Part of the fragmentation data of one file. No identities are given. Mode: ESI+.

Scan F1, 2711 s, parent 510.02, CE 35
ProductMz	395.53	438.57	445.15	453.66	465.84	466.69	468.32	483.77	489.56	490.29	492.08	493.05	494.14	495.17	497.80	499.82	500.56	501.55
I(rel)	29.8	29.4	54.4	32.2	47.4	33.4	28.2	32.7	33.4	32.6	58.5	35.9	76.1	27.5	81.5	52.7	85.8	100.0

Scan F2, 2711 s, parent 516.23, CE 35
ProductMz	458.14	459.84	471.51	472.37	489.60	497.69	498.33	499.48	500.60	501.54	502.33	503.58	504.52	505.57	506.62	507.55	509.30	516.03
I(rel)	37.5	32.8	42.1	41.5	35.6	48.6	38.4	71.0	58.6	79.9	26.3	60.6	47.2	26.4	100.0	67.5	30.6	28.8

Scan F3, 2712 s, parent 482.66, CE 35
ProductMz	391.98	410.82	422.72	425.68	438.00	438.84	439.87	442.24	462.35	464.18	465.32	467.31	468.27	471.28	473.30	476.11	477.12	482.76
I(rel)	36.4	38.9	46.8	61.0	59.9	42.7	52.8	42.2	32.9	52.3	79.5	70.9	44.7	36.3	100.0	38.9	36.8	46.3

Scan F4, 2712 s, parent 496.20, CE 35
ProductMz	429.58	433.31	438.18	452.38	453.19	454.49	467.57	469.73	476.68	478.19	479.18	481.24	482.36	483.13	484.69	486.73	487.52	489.85
I(rel)	19.3	24.1	16.9	48.4	44.9	19.7	17.7	31.5	32.6	39.6	39.8	49.5	30.3	16.5	19.4	100.0	24.5	35.7

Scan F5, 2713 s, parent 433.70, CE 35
ProductMz	297.24	345.23	361.82	363.01	374.25	375.10	375.82	388.93	389.88	394.28	407.46	419.02	420.16	421.30	421.97	423.91	426.92	427.68
I(rel)	10.2	22.9	6.8	8.2	6.8	7.9	8.1	10.9	7.6	7.1	8.7	24.3	17.2	32.4	58.9	11.5	8.1	100.0

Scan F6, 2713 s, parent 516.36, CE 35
ProductMz	380.40	445.18	458.85	472.13	473.15	474.83	495.82	497.56	498.32	499.19	500.36	503.60	504.45	506.01	506.74	507.71	510.34	516.62
I(rel)	33.6	27.2	48.6	65.8	49.5	28.8	51.5	36.9	83.7	47.8	100.0	58.9	87.5	86.0	63.1	95.6	50.7	41.7

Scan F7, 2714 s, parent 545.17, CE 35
ProductMz	471.18	482.24	483.40	487.12	500.43	501.62	503.82	504.72	518.55	524.78	526.72	528.19	529.57	532.31	534.16	535.84	536.98	544.99
I(rel)	28.1	31.0	41.2	36.2	63.2	31.9	28.2	28.3	46.1	31.2	28.1	32.6	100.0	65.9	55.4	83.4	29.5	84.2

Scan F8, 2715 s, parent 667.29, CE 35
ProductMz	592.98	594.41	595.74	606.24	608.43	609.60	622.36	623.35	624.32	625.27	649.24	650.13	651.13	652.30	655.08	655.71	657.60	658.79
I(rel)	34.7	28.3	20.7	25.0	19.2	29.0	40.4	20.4	28.0	74.5	77.3	28.5	51.0	55.3	19.6	23.4	100.0	88.0

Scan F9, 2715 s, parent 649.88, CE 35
ProductMz	345.21	460.40	520.63	530.24	575.35	576.39	577.29	579.49	585.30	630.68	631.72	632.36	633.09	634.67	637.49	639.82	640.81	642.20
I(rel)	6.3	8.8	5.2	8.9	12.2	7.6	8.4	5.0	4.5	4.3	19.3	15.9	5.6	25.4	5.9	13.0	100.0	7.8

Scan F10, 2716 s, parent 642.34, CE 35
ProductMz	345.22	346.24	460.35	461.41	514.20	568.36	569.21	570.21	571.27	577.41	578.09	578.73	623.70	624.54	625.90	633.04	633.67	634.49
I(rel)	10.2	2.2	10.6	3.5	1.4	3.0	6.8	1.4	1.3	13.3	4.9	2.0	4.3	10.0	1.5	100.0	68.4	1.5

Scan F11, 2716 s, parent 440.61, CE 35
ProductMz	175.09	200.89	258.09	274.18	275.21	288.24	346.27	395.69	396.52	420.43	421.35	422.37	423.35	428.17	429.53	430.22	431.20	434.05
I(rel)	13.5	15.1	8.7	51.5	11.6	13.9	10.2	9.7	8.6	8.6	12.7	25.2	18.1	78.0	100.0	71.4	21.6	14.6

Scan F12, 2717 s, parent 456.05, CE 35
ProductMz	274.22	345.33	383.21	396.00	411.95	416.23	435.70	438.03	439.17	440.15	440.96	441.87	443.49	444.33	445.39	446.23	447.11	449.47
I(rel)	30.9	32.6	17.9	17.3	21.8	24.8	37.5	41.2	39.4	52.9	26.4	33.5	60.9	100.0	27.9	70.2	81.2	44.6

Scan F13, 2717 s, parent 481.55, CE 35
ProductMz	391.86	394.11	407.88	408.74	422.90	423.92	435.99	436.84	438.10	439.82	463.37	464.62	467.06	468.01	469.11	469.82	472.03	481.71
I(rel)	25.5	45.3	27.1	24.2	33.6	23.8	26.4	38.2	56.4	34.3	100.0	42.9	26.5	22.8	27.9	37.6	68.7	26.6

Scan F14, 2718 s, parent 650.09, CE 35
ProductMz	280.20	460.27	529.66	530.67	575.48	577.60	578.68	605.83	606.58	631.33	632.10	633.32	634.66	635.61	638.24	640.71	641.54	642.23
I(rel)	4.3	4.6	5.0	5.1	5.8	4.7	4.2	3.5	4.7	9.6	22.7	4.3	9.7	4.2	3.2	100.0	21.5	3.5

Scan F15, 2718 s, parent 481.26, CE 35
ProductMz	407.94	408.88	420.37	422.73	436.98	461.21	463.22	464.74	466.77	468.53	469.16	470.11	471.18	472.07	472.95	474.82	475.83	481.05
I(rel)	21.6	34.3	21.0	39.2	60.4	32.1	100.0	41.1	23.1	80.4	55.0	35.6	46.1	88.2	28.8	40.5	22.8	44.3

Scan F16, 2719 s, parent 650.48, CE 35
ProductMz	297.09	345.31	460.38	521.28	530.39	537.15	575.46	577.47	588.48	592.66	606.66	631.84	632.60	633.49	634.66	635.44	640.88	641.59
I(rel)	3.6	3.5	4.1	3.5	7.6	3.0	7.6	3.0	3.2	3.2	6.3	10.8	15.6	7.0	9.1	4.8	100.0	37.7

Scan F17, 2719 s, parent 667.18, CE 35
ProductMz	579.45	587.71	594.70	595.77	600.67	603.77	608.39	613.08	622.51	623.57	648.67	649.43	650.07	652.25	652.95	654.89	657.69	658.56
I(rel)	14.5	13.8	16.4	15.8	15.0	22.6	16.7	16.5	29.9	40.1	63.2	24.2	15.9	36.2	14.8	34.5	100.0	48.7

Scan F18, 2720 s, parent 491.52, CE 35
ProductMz	420.15	428.01	433.65	446.87	447.83	471.33	473.23	474.07	475.88	477.35	479.20	479.93	481.51	482.53	483.31	484.49	485.49	491.17
I(rel)	46.5	38.4	31.8	30.1	59.5	50.9	36.4	37.3	51.3	55.7	47.8	32.8	100.0	76.5	52.2	25.6	33.6	53.1

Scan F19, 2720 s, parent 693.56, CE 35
ProductMz	465.29	578.58	625.29	628.04	628.91	629.93	637.00	648.67	649.42	651.66	675.23	676.56	678.41	679.33	680.92	681.92	684.25	684.91
I(rel)	17.1	15.3	15.9	15.6	19.3	16.1	15.1	34.8	22.0	29.8	98.8	21.9	18.9	22.8	31.6	20.7	100.0	35.9

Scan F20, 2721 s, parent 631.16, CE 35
ProductMz	240.08	258.12	274.22	325.14	345.29	353.16	371.27	422.28	440.33	460.47	502.49	537.14	555.19	557.45	558.43	575.41	612.91	613.60
I(rel)	20.6	10.4	21.3	18.7	64.2	57.3	6.2	11.6	31.0	60.9	41.1	43.4	53.0	9.3	8.3	100.0	30.1	27.4

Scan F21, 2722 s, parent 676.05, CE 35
ProductMz	556.88	608.18	610.43	611.32	611.94	614.54	615.95	633.69	634.41	635.08	657.47	658.42	660.50	661.67	665.33	666.46	667.39	668.03
I(rel)	8.3	6.4	6.8	17.2	24.0	6.2	6.3	65.1	15.1	5.4	22.6	27.5	14.7	9.5	5.3	100.0	30.3	5.4

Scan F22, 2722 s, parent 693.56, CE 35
ProductMz	465.37	618.94	620.14	626.81	627.91	631.24	635.98	649.90	675.27	676.92	678.20	679.19	679.80	681.07	681.94	683.74	684.45	685.22
I(rel)	23.3	21.2	16.9	25.8	22.0	16.2	15.5	21.7	100.0	17.9	37.7	25.6	29.3	17.0	22.1	70.4	58.4	19.2

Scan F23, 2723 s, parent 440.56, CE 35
ProductMz	201.12	274.21	325.19	353.16	382.60	395.80	396.86	398.29	413.79	422.26	423.31	424.54	428.24	429.18	430.06	430.68	431.52	434.08
I(rel)	40.2	42.1	17.9	16.1	22.7	30.2	16.4	19.1	24.2	52.5	84.6	25.3	63.7	39.7	100.0	16.1	36.9	38.4

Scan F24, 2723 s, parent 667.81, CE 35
ProductMz	594.57	595.59	601.93	603.89	605.80	606.82	608.24	609.88	623.43	625.46	649.16	650.34	652.14	652.93	653.73	657.14	658.25	659.02
I(rel)	18.5	26.1	19.8	17.8	20.3	19.5	16.2	25.8	29.7	18.9	68.5	70.0	28.7	16.9	17.9	18.5	100.0	77.2

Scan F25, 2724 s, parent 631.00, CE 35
ProductMz	240.05	258.11	274.29	325.17	345.35	353.10	371.18	422.30	440.25	460.43	502.48	537.23	538.24	555.24	557.52	558.43	575.43	613.12
I(rel)	27.3	11.1	26.3	22.4	85.4	71.0	8.1	14.5	40.8	80.2	47.9	49.9	5.6	66.7	13.8	8.3	100.0	55.3

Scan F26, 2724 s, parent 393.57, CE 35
ProductMz	128.95	242.13	243.04	270.09	271.14	288.14	289.11	302.90	305.84	320.21	321.05	336.53	376.31	381.04	383.13	383.97	385.02	393.58
I(rel)	14.0	70.4	16.3	61.5	15.1	100.0	16.4	37.2	10.4	13.1	16.6	15.9	17.8	16.8	15.6	40.9	21.8	11.2

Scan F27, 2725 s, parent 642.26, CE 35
ProductMz	345.24	346.36	460.32	461.32	480.50	498.36	523.40	568.85	569.58	575.43	577.58	578.51	623.66	624.40	626.77	628.16	632.93	633.57
I(rel)	10.1	1.8	13.0	3.0	1.0	1.2	2.0	7.9	3.2	1.0	19.3	1.4	4.5	7.8	2.8	1.5	100.0	69.1

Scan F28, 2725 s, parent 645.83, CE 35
ProductMz	419.00	478.28	560.03	561.15	572.83	574.07	575.44	587.36	600.94	602.98	607.84	627.69	628.58	629.59	631.69	636.23	637.09	646.00
I(rel)	25.9	12.4	17.6	19.3	16.5	13.6	21.5	13.4	17.2	23.6	13.7	51.8	28.9	26.4	15.6	30.0	100.0	16.6

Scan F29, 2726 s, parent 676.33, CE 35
ProductMz	595.28	603.41	607.64	608.45	611.01	612.06	613.13	613.81	616.47	631.66	633.75	634.42	658.15	659.05	660.64	661.44	666.79	667.53
I(rel)	6.8	7.6	7.8	8.1	17.6	30.2	9.7	7.3	14.3	15.6	30.7	44.7	53.7	14.0	13.3	16.1	82.7	100.0

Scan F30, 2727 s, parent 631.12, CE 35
ProductMz	240.03	258.05	274.27	325.22	345.34	353.24	422.25	440.26	460.40	461.46	502.39	537.20	538.23	555.29	557.47	575.41	612.93	613.62
I(rel)	23.2	10.3	20.8	16.8	71.5	60.6	10.6	34.7	66.9	8.4	35.0	43.6	8.3	57.0	12.3	100.0	36.6	22.6
